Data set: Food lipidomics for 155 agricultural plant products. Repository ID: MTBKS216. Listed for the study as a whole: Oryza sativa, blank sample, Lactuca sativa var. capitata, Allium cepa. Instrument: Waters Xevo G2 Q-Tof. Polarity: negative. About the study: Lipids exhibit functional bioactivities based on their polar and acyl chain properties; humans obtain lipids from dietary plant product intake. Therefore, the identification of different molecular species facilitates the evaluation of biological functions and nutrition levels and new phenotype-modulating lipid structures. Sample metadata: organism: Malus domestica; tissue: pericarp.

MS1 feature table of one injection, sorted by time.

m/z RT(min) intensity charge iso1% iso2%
322.722 9.35 4.0e2 - - -
319.225 9.35 2.1e2 - - -
671.464 9.35 2.1e2 - - -
144.880 9.36 3.1e2 - - -
158.974 9.36 5.8e2 - - -
197.808 9.36 3.6e2 - - -
146.964 9.36 3.2e2 - - -
139.005 9.36 1.1e2 - - -
485.289 9.36 2.0e2 - - -
150.067 9.37 2.3e2 - - -
691.442 9.37 1.8e2 - - -
195.817 9.38 2.5e2 - - -
187.939 9.38 1.8e2 - - -
144.888 9.38 3.6e2 - - -
432.628 9.38 1.3e2 - - -
221.844 9.39 2.4e2 - - -
101.935 9.39 2.0e2 - - -
147.027 9.39 2.4e2 - - -
199.805 9.39 2.1e2 - - -
148.056 9.39 1.2e2 - - -
142.882 9.40 2.4e2 - - -
147.031 9.40 1.6e2 - - -
115.920 9.40 1.1e2 - - -
106.043 9.41 1.8e2 - - -
195.812 9.41 4.4e2 - - -
669.441 9.42 2.1e2 - - -
121.043 9.42 2.0e2 - - -
671.479 9.42 1.6e2 - - -
245.946 9.42 2.8e2 - - -
115.006 9.43 2.3e2 - - -
672.460 9.43 1.6e2 - - -
199.808 9.44 1.8e2 - - -
146.881 9.44 1.1e2 - - -
320.714 9.44 2.1e2 - - -
162.840 9.44 1.8e2 - - -
691.437 9.45 1.5e2 - - -
159.978 9.45 2.4e2 - - -
344.187 9.46 2.3e2 - - -
134.893 9.46 1.3e2 - - -
144.881 9.46 3.1e2 - - -
